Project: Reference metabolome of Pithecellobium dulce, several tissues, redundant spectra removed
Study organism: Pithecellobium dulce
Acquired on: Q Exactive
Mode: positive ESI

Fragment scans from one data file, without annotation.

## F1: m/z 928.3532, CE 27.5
225.1378 3
237.1395 2
431.1759 3
446.2090 2
447.2149 3
459.2244 3
475.2132 4
487.2136 7
501.2301 4
515.2073 3
519.2418 2
529.2237 4
533.2546 4
561.2486 57
562.2524 3
589.2435 27
621.2697 100
622.2748 5

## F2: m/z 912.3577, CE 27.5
431.1762 5
433.2383 10
444.1898 5
445.1954 8
459.2169 72
460.2234 17
461.2331 9
519.2361 15
546.2617 5
547.2693 50
548.2741 5
574.2561 6
579.2394 5
606.2825 100
607.2899 76
608.2963 6
783.3127 5
912.3569 21

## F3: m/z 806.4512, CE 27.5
56.0502 1
84.0812 52
130.0861 100
131.0895 1

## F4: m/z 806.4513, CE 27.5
56.0502 1
84.0813 55
130.0862 100

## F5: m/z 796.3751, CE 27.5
164.0703 18
166.0861 14
265.1328 30
279.1123 30
297.1227 15
309.1228 52
310.1304 19
311.1382 27
337.1175 96
338.1250 41
339.1333 17
369.1437 26
452.2175 22
478.1970 21
496.2070 13
510.2227 100
635.2701 36
667.2963 35

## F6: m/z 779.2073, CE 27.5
119.0190 11
131.0188 13
133.0344 9
145.0352 8
155.0186 17
159.0500 19
161.0293 12
171.0499 23
173.0293 21
177.0610 13
189.0604 28
201.0604 14
203.0396 9
213.0604 9
221.0502 45
261.0815 65
279.0920 91
393.1233 100

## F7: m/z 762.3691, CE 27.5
140.0703 10
164.0703 14
263.1172 13
265.1325 17
279.1121 41
297.1227 32
309.1227 47
310.1300 14
337.1174 44
338.1250 22
339.1331 39
369.1436 55
370.1508 13
371.1593 33
460.1860 12
510.2225 100
601.2645 49
633.2905 82

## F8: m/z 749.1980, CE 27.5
119.0190 9
131.0189 13
133.0344 9
143.0187 8
145.0346 8
155.0187 18
159.0501 20
161.0293 10
171.0500 27
173.0294 19
177.0608 10
189.0605 23
201.0605 13
221.0504 43
261.0816 60
279.0921 85
393.1235 100
731.1867 9

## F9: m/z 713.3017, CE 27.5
152.0704 6
162.0912 18
180.1016 14
182.0809 5
194.0808 8
208.0965 30
212.0915 7
229.0966 6
257.0914 9
258.0994 5
285.0868 8
289.1181 9
316.1044 9
317.1126 91
474.1659 5
524.2020 100
542.2128 15
556.2281 68

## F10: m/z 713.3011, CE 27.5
136.0755 5
162.0911 16
180.1016 14
208.0964 32
257.0913 7
276.0867 5
285.0865 5
289.1180 8
299.1031 5
316.1047 6
317.1125 75
349.1394 5
474.1654 7
492.1749 4
506.1910 5
524.2019 100
542.2128 7
556.2278 61

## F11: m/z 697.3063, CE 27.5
251.1173 9
265.0967 10
279.1121 13
297.1229 5
309.1223 7
312.1094 7
325.1176 11
327.1333 35
329.0651 7
339.1331 71
353.1127 7
367.1280 61
368.1347 10
399.1545 13
508.2069 53
540.2331 100
541.2364 8
615.2435 8

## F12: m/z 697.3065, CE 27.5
249.1019 8
263.1175 33
277.0966 8
279.1119 13
291.1120 13
295.1077 10
309.1227 22
323.1382 22
327.1332 23
336.1099 20
337.1169 8
339.1333 38
367.1282 50
368.1359 35
369.1430 16
399.1548 10
508.2072 64
540.2334 100
